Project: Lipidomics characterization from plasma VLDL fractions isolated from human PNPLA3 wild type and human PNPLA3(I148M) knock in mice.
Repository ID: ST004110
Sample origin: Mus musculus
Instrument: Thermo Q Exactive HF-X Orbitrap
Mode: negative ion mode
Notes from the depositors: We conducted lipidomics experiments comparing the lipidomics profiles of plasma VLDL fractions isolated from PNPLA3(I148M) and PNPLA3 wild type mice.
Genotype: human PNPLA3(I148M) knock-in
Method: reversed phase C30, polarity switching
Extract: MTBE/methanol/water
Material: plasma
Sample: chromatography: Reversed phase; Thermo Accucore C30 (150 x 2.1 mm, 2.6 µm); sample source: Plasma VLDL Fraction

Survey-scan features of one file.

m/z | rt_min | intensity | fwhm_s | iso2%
362.941 | 15.70 | 7.4e4 | 7 | -
250.160 | 15.71 | 9.5e4 | 41 | -
658.819 | 15.71 | 7.3e4 | 16 | -
235.919 | 15.71 | 6.0e4 | 5 | -
249.117 | 15.73 | 9.5e4 | 14 | -
315.082 | 15.73 | 6.9e4 | 7 | -
346.997 | 15.73 | 6.8e4 | 10 | -
414.125 | 15.73 | 6.2e4 | 11 | -
249.964 | 15.74 | 1.6e5 | 11 | -
688.958 | 15.74 | 1.0e5 | 30 | -
231.048 | 15.74 | 9.2e4 | 51 | -
753.578 | 15.74 | 7.9e4 | 5 | -
616.870 | 15.74 | 7.4e4 | 13 | -
685.590 | 15.76 | 1.3e5 | 8 | -
230.098 | 15.76 | 7.6e4 | 17 | -
690.955 | 15.76 | 7.0e4 | 6 | -
216.118 | 15.76 | 6.9e4 | 13 | -
652.829 | 15.77 | 7.8e4 | 6 | -
329.158 | 15.77 | 5.7e4 | 21 | -
301.527 | 15.77 | 5.7e4 | 5 | -
311.169 | 15.80 | 1.1e5 | 59 | -
208.049 | 15.80 | 4.9e4 | 7 | -
656.823 | 15.82 | 1.1e5 | 134 | -
709.647 | 15.82 | 6.8e4 | 6 | -
756.945 | 15.85 | 1.1e5 | 19 | -
290.120 | 15.85 | 1.0e5 | 66 | -
610.842 | 15.85 | 7.3e4 | 8 | -
762.602 | 15.85 | 7.1e4 | 8 | -
428.101 | 15.85 | 6.9e4 | 6 | -
249.964 | 15.86 | 1.8e5 | 11 | -
413.090 | 15.86 | 6.1e4 | 13 | -
454.435 | 15.86 | 5.8e4 | 11 | -
499.436 | 15.88 | 1.2e5 | 26 | -
770.961 | 15.88 | 8.5e4 | 14 | -
497.459 | 15.88 | 6.0e4 | 8 | -
209.927 | 15.88 | 5.0e4 | 6 | -
554.874 | 15.89 | 1.0e5 | 36 | -
362.942 | 15.89 | 8.6e4 | 11 | -
634.880 | 15.89 | 7.0e4 | 15 | -
357.116 | 15.91 | 1.1e5 | 9 | -
399.960 | 15.91 | 7.6e4 | 7 | -
396.892 | 15.91 | 7.3e4 | 24 | -
311.048 | 15.91 | 5.6e4 | 9 | -
248.729 | 15.92 | 1.6e5 | 4 | -
249.214 | 15.92 | 1.4e5 | 18 | -
550.945 | 15.92 | 9.6e4 | 20 | -
312.911 | 15.92 | 7.5e4 | 7 | -
372.127 | 15.92 | 7.2e4 | 27 | -
523.510 | 15.92 | 7.0e4 | 21 | -
301.527 | 15.92 | 5.9e4 | 6 | -
304.914 | 15.94 | 1.3e5 | 35 | -
248.829 | 15.94 | 1.0e5 | 50 | -
536.864 | 15.94 | 8.4e4 | 41 | -
315.082 | 15.94 | 8.2e4 | 11 | -
247.795 | 15.94 | 7.6e4 | 9 | -
471.943 | 15.94 | 7.1e4 | 11 | -
227.028 | 15.94 | 6.7e4 | 7 | -
573.891 | 15.94 | 5.5e4 | 7 | -
582.882 | 15.95 | 9.7e4 | 12 | -
306.919 | 15.95 | 7.0e4 | 12 | -
427.972 | 15.95 | 5.9e4 | 11 | -
514.921 | 15.95 | 5.7e4 | 7 | -
638.813 | 15.95 | 4.9e4 | 8 | -
602.854 | 15.96 | 6.5e4 | 13 | -
280.090 | 15.98 | 8.3e4 | 19 | -
202.918 | 15.99 | 9.7e4 | 110 | -
552.942 | 15.99 | 8.4e4 | 22 | -
369.103 | 16.01 | 1.0e5 | 26 | -
358.899 | 16.01 | 7.2e4 | 14 | -
411.384 | 16.01 | 5.3e4 | 17 | -
482.958 | 16.02 | 7.7e4 | 29 | -
458.895 | 16.02 | 6.2e4 | 19 | -
232.932 | 16.04 | 9.8e4 | 24 | -
357.153 | 16.05 | 8.1e4 | 29 | -
228.905 | 16.05 | 7.4e4 | 17 | -
455.152 | 16.08 | 8.1e4 | 25 | -
472.915 | 16.08 | 4.8e4 | 8 | -
346.997 | 16.10 | 6.5e4 | 14 | -
245.989 | 16.11 | 9.0e4 | 86 | -
203.060 | 16.11 | 4.8e4 | 6 | -
609.559 | 16.13 | 1.0e5 | 12 | -
677.546 | 16.13 | 9.7e4 | 10 | -
440.420 | 16.13 | 8.0e4 | 5 | -
294.180 | 16.13 | 7.6e4 | 13 | -
227.028 | 16.13 | 7.1e4 | 9 | -
616.870 | 16.13 | 6.4e4 | 15 | -
230.098 | 16.13 | 5.9e4 | 4 | -
500.907 | 16.13 | 5.8e4 | 7 | -
550.880 | 16.14 | 9.2e4 | 57 | -
455.411 | 16.14 | 7.4e4 | 21 | -
762.602 | 16.14 | 6.6e4 | 23 | -
229.109 | 16.14 | 5.8e4 | 17 | -
568.893 | 16.16 | 1.3e5 | 114 | -
300.082 | 16.16 | 9.0e4 | 28 | -
468.451 | 16.16 | 6.3e4 | 9 | -
219.098 | 16.16 | 6.2e4 | 10 | -
719.587 | 16.17 | 8.4e4 | 12 | -
239.903 | 16.17 | 6.9e4 | 9 | -
393.944 | 16.17 | 5.8e4 | 5 | -
262.990 | 16.18 | 9.2e4 | 16 | -
514.922 | 16.18 | 5.5e4 | 12 | -
287.069 | 16.20 | 9.5e4 | 46 | -
658.820 | 16.21 | 5.6e4 | 5 | -
231.048 | 16.23 | 8.2e4 | 7 | -
372.127 | 16.23 | 5.1e4 | 6 | -
453.432 | 16.24 | 1.8e5 | 85 | -
731.623 | 16.24 | 8.4e4 | 14 | -
624.860 | 16.24 | 8.3e4 | 91 | -
358.899 | 16.24 | 8.2e4 | 18 | -
232.932 | 16.24 | 7.2e4 | 11 | -
339.905 | 16.26 | 1.0e5 | 16 | -
484.955 | 16.26 | 8.7e4 | 34 | -
640.811 | 16.26 | 6.9e4 | 11 | -
634.882 | 16.26 | 5.1e4 | 8 | -
756.946 | 16.27 | 1.0e5 | 11 | -
231.110 | 16.27 | 7.9e4 | 33 | -
329.158 | 16.27 | 6.8e4 | 12 | -
209.154 | 16.27 | 5.4e4 | 8 | -
540.858 | 16.29 | 9.1e4 | 78 | -
399.960 | 16.29 | 8.0e4 | 13 | -
427.156 | 16.29 | 6.7e4 | 10 | -
552.942 | 16.30 | 6.2e4 | 11 | -
506.872 | 16.30 | 5.8e4 | 9 | -
355.087 | 16.32 | 8.0e4 | 30 | -
528.470 | 16.32 | 5.7e4 | 11 | -
610.843 | 16.33 | 9.7e4 | 19 | -
556.872 | 16.33 | 6.2e4 | 7 | -
247.984 | 16.35 | 8.0e4 | 11 | -
227.028 | 16.35 | 5.6e4 | 8 | -
362.942 | 16.36 | 9.3e4 | 11 | -
770.961 | 16.36 | 8.9e4 | 15 | -
249.119 | 16.38 | 8.3e4 | 38 | -
1029.873 | 16.38 | 7.3e4 | 10 | -
534.932 | 16.38 | 5.6e4 | 17 | -
632.883 | 16.39 | 7.8e4 | 6 | -
249.964 | 16.40 | 1.6e5 | 28 | -
200.919 | 16.40 | 1.2e5 | 17 | -
560.876 | 16.40 | 8.7e4 | 17 | -
582.882 | 16.43 | 1.0e5 | 23 | -
616.871 | 16.43 | 9.3e4 | 15 | -
287.069 | 16.43 | 7.9e4 | 22 | -
536.864 | 16.43 | 7.1e4 | 26 | -
399.960 | 16.45 | 7.4e4 | 7 | -
248.827 | 16.46 | 8.5e4 | 7 | -
414.125 | 16.46 | 8.5e4 | 12 | -
413.090 | 16.46 | 7.4e4 | 14 | -
642.807 | 16.46 | 6.1e4 | 18 | -
357.115 | 16.49 | 1.1e5 | 9 | -
550.945 | 16.49 | 8.6e4 | 17 | -
257.125 | 16.49 | 6.5e4 | 12 | -
701.585 | 16.51 | 1.1e5 | 77 | -
229.108 | 16.51 | 5.0e4 | 10 | -
582.909 | 16.52 | 1.0e5 | 103 | -
427.156 | 16.52 | 6.9e4 | 4 | -
523.510 | 16.52 | 6.8e4 | 23 | -
292.090 | 16.54 | 4.9e4 | 6 | -
249.010 | 16.55 | 1.8e5 | 11 | -
253.089 | 16.55 | 8.1e4 | 13 | -
259.936 | 16.57 | 1.1e5 | 47 | -
590.898 | 16.57 | 7.0e4 | 17 | -
278.111 | 16.58 | 7.4e4 | 30 | -
396.892 | 16.58 | 7.2e4 | 23 | -
239.903 | 16.60 | 8.2e4 | 12 | -
219.098 | 16.60 | 7.2e4 | 6 | -
688.958 | 16.63 | 1.2e5 | 31 | -
344.091 | 16.63 | 5.9e4 | 12 | -
249.214 | 16.64 | 1.1e5 | 23 | -
248.829 | 16.64 | 1.1e5 | 55 | -
770.961 | 16.64 | 1.0e5 | 15 | -
552.943 | 16.65 | 5.9e4 | 16 | -
350.868 | 16.65 | 5.3e4 | 9 | -
311.169 | 16.67 | 1.2e5 | 21 | -
652.830 | 16.67 | 8.5e4 | 15 | -
560.877 | 16.67 | 7.5e4 | 8 | -
349.875 | 16.67 | 6.0e4 | 11 | -
455.411 | 16.67 | 5.6e4 | 12 | -
288.936 | 16.68 | 8.6e4 | 64 | -
640.810 | 16.68 | 8.0e4 | 21 | -
610.843 | 16.68 | 7.6e4 | 10 | -
425.401 | 16.68 | 7.4e4 | 16 | -
482.467 | 16.70 | 8.1e4 | 57 | -
250.160 | 16.70 | 7.7e4 | 80 | -
840.946 | 16.71 | 9.8e4 | 20 | -
371.902 | 16.71 | 8.9e4 | 25 | -
414.125 | 16.71 | 8.6e4 | 21 | -
329.158 | 16.71 | 7.6e4 | 19 | -
230.098 | 16.71 | 7.0e4 | 12 | -
212.965 | 16.71 | 6.2e4 | 11 | -
262.990 | 16.73 | 7.8e4 | 24 | -
306.919 | 16.73 | 7.5e4 | 25 | -
294.179 | 16.73 | 6.4e4 | 6 | -
315.103 | 16.74 | 6.0e4 | 11 | -
230.041 | 16.76 | 7.6e4 | 75 | -
342.054 | 16.76 | 5.9e4 | 7 | -
231.048 | 16.77 | 8.4e4 | 49 | -
537.526 | 16.77 | 7.6e4 | 11 | -
528.470 | 16.77 | 7.0e4 | 4 | -
212.988 | 16.77 | 5.3e4 | 17 | -
588.836 | 16.79 | 6.2e4 | 6 | -
719.587 | 16.80 | 1.0e5 | 18 | -
709.647 | 16.80 | 9.9e4 | 32 | -
454.436 | 16.80 | 8.7e4 | 14 | -
358.087 | 16.80 | 8.5e4 | 51 | -
203.060 | 16.80 | 7.0e4 | 12 | -
229.109 | 16.80 | 5.2e4 | 11 | -
231.110 | 16.82 | 9.7e4 | 23 | -
652.830 | 16.82 | 8.0e4 | 4 | -
396.892 | 16.83 | 7.0e4 | 5 | -
439.889 | 16.83 | 6.3e4 | 11 | -
208.049 | 16.84 | 7.3e4 | 10 | -
244.107 | 16.84 | 6.1e4 | 5 | -
658.820 | 16.84 | 5.7e4 | 11 | -
512.477 | 16.86 | 9.7e4 | 23 | -
762.603 | 16.86 | 8.6e4 | 29 | -
1029.874 | 16.86 | 7.4e4 | 10 | -
301.525 | 16.86 | 6.8e4 | 12 | -
758.942 | 16.86 | 5.5e4 | 10 | -
224.983 | 16.87 | 1.2e5 | 13 | -
640.810 | 16.87 | 5.4e4 | 8 | -
372.127 | 16.89 | 8.5e4 | 55 | -
743.595 | 16.89 | 6.3e4 | 14 | -
227.028 | 16.90 | 7.7e4 | 13 | -
285.909 | 16.90 | 7.1e4 | 11 | -
349.876 | 16.92 | 8.5e4 | 7 | -
209.926 | 16.92 | 7.0e4 | 11 | -
264.934 | 16.93 | 1.1e5 | 12 | -
238.008 | 16.93 | 1.0e5 | 83 | -
278.111 | 16.93 | 8.4e4 | 16 | -
484.446 | 16.93 | 5.3e4 | 6 | -
457.167 | 16.95 | 7.7e4 | 15 | -
249.219 | 16.95 | 6.4e4 | 5 | -
259.936 | 16.96 | 1.0e5 | 45 | -
583.530 | 16.96 | 8.9e4 | 34 | -
582.882 | 16.96 | 8.6e4 | 5 | -
610.842 | 16.96 | 7.4e4 | 7 | -
482.958 | 16.99 | 9.6e4 | 110 | -
301.115 | 16.99 | 9.5e4 | 71 | -
287.069 | 16.99 | 9.4e4 | 27 | -
642.808 | 16.99 | 7.2e4 | 11 | -
920.951 | 16.99 | 6.8e4 | 4 | -
266.910 | 17.01 | 8.7e4 | 14 | -
654.826 | 17.02 | 1.2e5 | 9 | -
249.214 | 17.02 | 1.2e5 | 67 | -
224.986 | 17.04 | 1.5e5 | 13 | -
249.117 | 17.04 | 8.2e4 | 21 | -
225.897 | 17.05 | 1.0e5 | 9 | -
468.451 | 17.05 | 8.4e4 | 42 | -
694.656 | 17.05 | 6.2e4 | 5 | -
731.622 | 17.06 | 1.0e5 | 52 | -
762.603 | 17.06 | 8.0e4 | 15 | -
385.939 | 17.06 | 6.5e4 | 8 | -
314.109 | 17.06 | 5.7e4 | 6 | -
207.931 | 17.08 | 1.1e5 | 56 | -
484.955 | 17.08 | 9.3e4 | 32 | -
238.932 | 17.08 | 8.3e4 | 7 | -
703.592 | 17.08 | 7.9e4 | 8 | -
552.942 | 17.09 | 9.8e4 | 6 | -
583.530 | 17.09 | 7.2e4 | 14 | -
471.943 | 17.11 | 9.4e4 | 9 | -
458.894 | 17.11 | 6.3e4 | 14 | -
227.982 | 17.11 | 4.8e4 | 8 | -
249.964 | 17.12 | 1.9e5 | 53 | -
652.829 | 17.12 | 8.5e4 | 19 | -
414.125 | 17.12 | 8.5e4 | 9 | -
485.420 | 17.14 | 7.1e4 | 11 | -
793.630 | 17.14 | 6.8e4 | 20 | -
414.985 | 17.14 | 5.8e4 | 10 | -
510.498 | 17.14 | 5.8e4 | 12 | -
556.501 | 17.14 | 5.1e4 | 10 | -
304.914 | 17.15 | 8.9e4 | 18 | -
208.073 | 17.15 | 6.8e4 | 36 | -
536.864 | 17.17 | 8.2e4 | 50 | -
840.946 | 17.17 | 7.4e4 | 11 | -
551.542 | 17.17 | 6.8e4 | 11 | -
235.919 | 17.17 | 6.0e4 | 6 | -
497.459 | 17.18 | 1.1e5 | 39 | -
413.091 | 17.18 | 1.0e5 | 27 | -
230.098 | 17.18 | 8.2e4 | 26 | -
249.119 | 17.18 | 8.2e4 | 25 | -
292.090 | 17.18 | 6.7e4 | 19 | -
247.795 | 17.18 | 6.6e4 | 23 | -
227.028 | 17.18 | 6.2e4 | 6 | -
341.158 | 17.18 | 5.9e4 | 5 | -
238.008 | 17.18 | 5.7e4 | 12 | -
525.490 | 17.21 | 8.7e4 | 4 | -
640.810 | 17.21 | 7.5e4 | 11 | -
534.931 | 17.21 | 5.4e4 | 5 | -
701.585 | 17.23 | 1.1e5 | 18 | -
374.907 | 17.23 | 6.8e4 | 7 | -
496.483 | 17.23 | 6.7e4 | 8 | -
756.946 | 17.26 | 9.9e4 | 49 | -
216.118 | 17.26 | 6.4e4 | 36 | -
371.902 | 17.27 | 1.1e5 | 48 | -
538.927 | 17.27 | 1.1e5 | 35 | -
315.082 | 17.29 | 8.4e4 | 25 | -
203.060 | 17.29 | 7.2e4 | 16 | -
399.960 | 17.30 | 1.3e5 | 9 | -
511.474 | 17.31 | 1.6e5 | 79 | -
588.836 | 17.31 | 6.3e4 | 9 | -
582.909 | 17.33 | 9.7e4 | 18 | -
550.945 | 17.33 | 7.1e4 | 18 | -
243.061 | 17.34 | 1.0e5 | 13 | -
317.966 | 17.34 | 7.6e4 | 12 | -
331.113 | 17.34 | 5.4e4 | 6 | -
250.981 | 17.36 | 1.1e5 | 306 | -
231.110 | 17.36 | 9.2e4 | 7 | -
229.108 | 17.36 | 4.8e4 | 6 | -
414.125 | 17.37 | 7.8e4 | 9 | -
396.892 | 17.37 | 7.3e4 | 8 | -
425.400 | 17.39 | 7.2e4 | 26 | -
224.986 | 17.40 | 1.4e5 | 22 | -
413.091 | 17.40 | 9.3e4 | 16 | -
235.919 | 17.40 | 7.3e4 | 11 | -
219.098 | 17.40 | 6.8e4 | 15 | -
690.956 | 17.40 | 6.4e4 | 11 | -
239.067 | 17.40 | 5.4e4 | 11 | -
743.596 | 17.42 | 9.6e4 | 12 | -
471.944 | 17.42 | 8.0e4 | 11 | -
228.964 | 17.42 | 7.3e4 | 18 | -
427.157 | 17.42 | 6.8e4 | 13 | -
458.895 | 17.42 | 6.5e4 | 10 | -
248.937 | 17.43 | 1.5e5 | 18 | -
285.968 | 17.45 | 9.4e4 | 6 | -
285.909 | 17.45 | 7.3e4 | 15 | -
260.916 | 17.45 | 5.0e4 | 13 | -
550.880 | 17.46 | 1.1e5 | 79 | -
455.411 | 17.46 | 8.0e4 | 11 | -
637.589 | 17.46 | 7.7e4 | 4 | -
239.903 | 17.46 | 7.6e4 | 33 | -
228.905 | 17.46 | 6.4e4 | 8 | -
287.069 | 17.48 | 9.1e4 | 12 | -
920.953 | 17.48 | 7.4e4 | 18 | -
227.028 | 17.48 | 6.7e4 | 11 | -
652.829 | 17.49 | 9.4e4 | 18 | -
552.943 | 17.49 | 8.1e4 | 9 | -
262.990 | 17.49 | 5.7e4 | 6 | -
362.942 | 17.50 | 9.5e4 | 75 | -
300.082 | 17.50 | 9.3e4 | 77 | -
427.972 | 17.52 | 8.3e4 | 37 | -
762.602 | 17.52 | 8.2e4 | 27 | -
496.483 | 17.52 | 6.7e4 | 21 | -
514.894 | 17.53 | 1.3e5 | 38 | -
540.509 | 17.53 | 9.2e4 | 9 | -
719.587 | 17.55 | 8.7e4 | 27 | -
414.125 | 17.56 | 8.5e4 | 7 | -
248.829 | 17.58 | 9.2e4 | 13 | -
610.843 | 17.58 | 7.9e4 | 6 | -
386.130 | 17.58 | 7.7e4 | 11 | -
236.930 | 17.59 | 1.4e5 | 31 | -
439.889 | 17.59 | 8.4e4 | 6 | -
292.090 | 17.59 | 8.1e4 | 11 | -
238.932 | 17.59 | 7.4e4 | 11 | -
250.964 | 17.61 | 8.7e4 | 15 | -
372.127 | 17.61 | 8.6e4 | 22 | -
216.118 | 17.61 | 8.0e4 | 18 | -
245.989 | 17.61 | 8.0e4 | 24 | -
288.937 | 17.61 | 7.0e4 | 9 | -
294.179 | 17.61 | 6.9e4 | 13 | -
565.557 | 17.61 | 6.4e4 | 26 | -
983.840 | 17.62 | 1.7e5 | 6 | -
346.997 | 17.62 | 1.2e5 | 9 | -
770.961 | 17.62 | 1.1e5 | 41 | -
317.966 | 17.62 | 8.7e4 | 12 | -
781.609 | 17.62 | 7.6e4 | 7 | -
399.960 | 17.62 | 7.4e4 | 18 | -
266.911 | 17.62 | 6.4e4 | 17 | -
311.169 | 17.64 | 1.1e5 | 25 | -
540.858 | 17.64 | 7.2e4 | 14 | -
229.108 | 17.64 | 6.0e4 | 24 | -
690.955 | 17.65 | 1.1e5 | 12 | -
247.794 | 17.65 | 8.9e4 | 10 | -
232.932 | 17.65 | 8.1e4 | 26 | -
219.098 | 17.65 | 6.8e4 | 7 | -
301.526 | 17.65 | 6.6e4 | 9 | -
428.102 | 17.65 | 6.3e4 | 13 | -
920.953 | 17.67 | 7.3e4 | 7 | -
552.943 | 17.68 | 6.7e4 | 5 | -
212.988 | 17.68 | 6.0e4 | 19 | -
457.167 | 17.70 | 8.9e4 | 8 | -
228.905 | 17.70 | 6.3e4 | 10 | -
224.983 | 17.71 | 1.5e5 | 42 | -
262.990 | 17.71 | 1.1e5 | 11 | -
264.934 | 17.72 | 9.0e4 | 34 | -
414.125 | 17.74 | 1.0e5 | 6 | -
624.860 | 17.74 | 7.8e4 | 37 | -
288.937 | 17.75 | 7.7e4 | 6 | -
714.625 | 17.75 | 5.1e4 | 11 | -
238.008 | 17.77 | 1.0e5 | 38 | -
285.909 | 17.77 | 9.3e4 | 10 | -
346.998 | 17.77 | 8.4e4 | 8 | -
245.989 | 17.77 | 8.4e4 | 13 | -
344.091 | 17.77 | 6.2e4 | 8 | -
737.581 | 17.77 | 6.2e4 | 8 | -
248.831 | 17.79 | 8.4e4 | 7 | -
287.070 | 17.79 | 7.7e4 | 11 | -
484.955 | 17.80 | 9.9e4 | 39 | -
525.490 | 17.82 | 1.3e5 | 57 | -
259.936 | 17.82 | 1.1e5 | 19 | -
339.905 | 17.82 | 8.7e4 | 7 | -
362.941 | 17.82 | 8.7e4 | 7 | -
